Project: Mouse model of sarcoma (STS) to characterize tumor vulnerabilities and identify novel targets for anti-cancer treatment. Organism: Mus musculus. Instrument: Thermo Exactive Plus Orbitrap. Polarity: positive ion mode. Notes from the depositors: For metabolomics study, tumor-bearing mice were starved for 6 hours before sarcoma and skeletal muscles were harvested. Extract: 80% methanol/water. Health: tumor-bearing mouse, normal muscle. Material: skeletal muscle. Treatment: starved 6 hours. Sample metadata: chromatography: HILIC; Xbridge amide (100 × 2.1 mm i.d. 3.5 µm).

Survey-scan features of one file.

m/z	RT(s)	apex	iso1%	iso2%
237.137	239	6.0e4	-	-
96.922	239	5.4e4	-	-
144.982	239	4.9e4	-	-
185.115	239	4.5e4	-	-
202.970	239	4.3e4	-	-
405.274	239	4.3e4	58	-
200.184	239	4.2e4	-	-
279.094	239	3.5e4	-	-
80.948	239	3.3e4	-	-
260.928	239	3.2e4	-	-
218.943	239	3.0e4	-	-
430.244	239	3.0e4	-	-
157.084	239	3.0e4	-	-
285.204	239	2.5e4	-	-
146.981	239	2.4e4	-	-
120.966	239	2.2e4	-	-
437.303	239	2.1e4	-	-
157.134	239	2.0e4	-	-
267.100	239	1.9e4	-	-
276.902	239	1.9e4	-	-
256.264	239	1.9e4	-	-
78.174	240	2.7e5	-	-
78.286	240	8.9e4	-	-
274.274	240	8.8e4	-	-
725.558	240	4.4e4	57	-
814.574	240	4.3e4	55	-
816.590	240	3.8e4	-	-
159.028	240	3.8e4	-	-
92.509	240	2.3e4	-	-
117.066	240	2.1e4	-	-
316.321	240	2.0e4	-	-
692.521	240	2.0e4	-	-
707.589	240	1.8e4	-	-
419.775	242	5.9e4	72	-
250.105	242	5.3e4	-	-
138.055	242	2.5e4	-	-
139.050	244	4.3e5	-	-
89.729	244	4.0e5	-	-
768.554	244	3.2e5	45	-
818.569	244	2.2e5	57	-
125.000	244	1.3e5	-	-
89.728	244	1.2e5	-	-
79.021	244	1.1e5	-	-
84.172	244	8.7e4	-	-
869.615	244	8.5e4	50	19
840.550	244	6.8e4	-	-
84.059	244	6.1e4	-	-
404.306	244	5.4e4	-	-
274.201	244	5.3e4	-	-
703.638	244	5.2e4	-	-
213.054	244	4.9e4	-	-
893.610	244	4.0e4	51	-
765.561	244	2.4e4	-	-
817.592	244	2.2e4	-	-
843.599	244	2.1e4	-	-
245.077	244	1.9e4	-	-
776.521	244	1.8e4	-	-
729.591	246	3.1e5	45	11
113.035	246	1.3e5	-	-
706.588	246	1.0e5	-	-
895.630	246	6.3e4	49	-
560.406	246	5.5e4	27	-
298.275	246	5.4e4	-	-
741.526	246	4.8e4	-	-
114.074	246	3.4e4	-	-
703.625	246	3.3e4	-	-
462.147	246	2.8e4	-	-
776.558	246	2.1e4	-	-
774.534	246	2.1e4	-	-
783.647	246	1.8e4	-	-
282.279	247	3.0e5	20	-
114.062	247	1.9e5	-	-
114.070	247	1.6e5	-	-
718.537	247	6.8e4	43	-
280.264	247	2.8e4	-	-
158.097	247	2.5e4	-	-
374.579	247	2.1e4	56	-
139.043	247	2.0e4	-	-
339.141	247	1.9e4	-	-
114.059	248	4.4e4	-	-
191.085	248	4.3e4	-	-
286.274	248	3.6e4	-	-
268.264	248	2.7e4	-	-
806.714	248	1.8e4	-	-
86.096	250	4.2e5	7	-
231.145	250	2.8e4	-	-
882.603	250	2.3e4	77	-
115.063	251	2.9e5	5	-
136.048	251	1.6e5	-	-
226.082	251	4.1e4	-	-
312.196	251	3.5e4	-	-
156.042	251	3.5e4	-	-
841.559	251	3.2e4	-	-
437.165	251	2.3e4	-	-
258.109	251	2.0e4	-	-
184.170	252	4.1e4	-	-
164.057	252	2.0e4	-	-
89.616	254	2.7e5	-	-
112.051	254	7.6e4	-	-
264.232	254	5.4e4	-	-
114.076	254	2.5e4	-	-
86.071	254	2.2e4	-	-
228.129	255	8.2e4	-	-
278.186	255	7.7e4	27	-
152.022	255	3.9e4	-	-
555.365	255	3.3e4	-	-
114.054	255	3.1e4	-	-
228.122	255	2.8e4	-	-
116.073	255	2.3e4	-	-
205.119	255	2.1e4	-	-
149.081	255	1.9e4	-	-
88.076	256	4.5e5	-	-
332.243	256	1.8e5	19	-
114.063	256	1.6e5	-	-
371.167	256	4.2e4	-	-
114.026	256	2.1e4	-	-
115.073	256	2.1e4	-	-
293.004	256	1.8e4	-	-
114.073	258	4.5e4	-	-
130.086	259	1.8e5	8	-
89.841	259	1.6e5	-	-
111.092	259	1.5e5	-	-
764.558	259	3.9e4	-	-
269.101	259	2.1e4	-	-
633.394	259	2.0e4	-	-
366.152	259	2.0e4	-	-
113.060	259	1.9e4	-	-
166.073	260	2.2e5	6	-
794.569	260	2.1e5	-	-
153.041	260	6.6e4	-	-
282.191	260	4.7e4	-	-
337.237	260	2.3e4	-	-
163.133	260	2.1e4	-	-
225.196	260	1.9e4	-	-
90.055	260	1.9e4	-	-
97.028	260	1.8e4	-	-
123.055	262	2.0e5	-	-
356.280	262	7.8e4	-	-
336.568	262	5.9e4	-	-
242.284	262	4.8e4	-	-
776.231	262	2.4e4	72	-
806.601	263	2.7e5	65	-
806.714	263	3.5e4	53	-
92.509	263	3.3e4	-	-
89.952	263	2.4e4	-	-
327.337	263	2.2e4	-	-
744.555	264	2.6e5	49	14
141.999	264	6.4e4	-	-
435.167	264	3.4e4	-	-
806.830	264	2.2e4	-	-
208.170	264	2.1e4	-	-
84.081	264	1.9e4	-	-
260.928	264	1.9e4	-	-
828.551	266	2.3e5	52	-
466.322	266	2.2e5	38	-
89.841	266	2.0e5	-	-
806.670	266	1.0e5	60	17
795.574	266	1.0e5	-	-
806.692	266	5.1e4	53	-
408.172	266	4.5e4	-	-
201.892	266	3.9e4	-	-
115.050	266	3.3e4	-	-
822.601	266	3.0e4	-	-
718.591	266	2.0e4	-	-
92.620	266	1.9e4	-	-
84.172	266	1.8e4	-	-
806.629	267	3.2e5	43	-
306.291	267	2.6e5	16	-
806.646	267	2.5e5	59	14
86.951	267	1.7e5	-	-
844.524	267	1.5e5	52	-
126.066	267	1.3e5	-	-
334.311	267	8.5e4	-	-
144.982	267	7.2e4	-	-
136.940	267	7.1e4	-	-
159.051	267	6.3e4	-	-
206.154	267	5.7e4	-	-
304.300	267	4.7e4	-	-
96.922	267	3.7e4	-	-
86.950	267	3.6e4	-	-
146.980	267	3.1e4	-	-
363.273	267	2.4e4	-	-
366.975	267	2.1e4	-	-
215.126	267	2.1e4	-	-
329.230	267	2.0e4	-	-
220.133	267	1.9e4	-	-
248.061	267	1.9e4	-	-
381.327	269	5.2e4	-	-
89.727	269	4.2e4	-	-
337.243	269	4.0e4	-	-
571.380	269	3.8e4	-	-
116.045	269	2.3e4	-	-
111.092	270	1.6e5	9	-
92.509	270	4.9e4	-	-
111.067	270	2.5e4	-	-
247.058	271	2.5e5	-	-
123.055	271	2.1e5	-	-
388.275	271	1.1e5	-	-
807.493	271	9.4e4	-	-
201.641	271	8.3e4	-	-
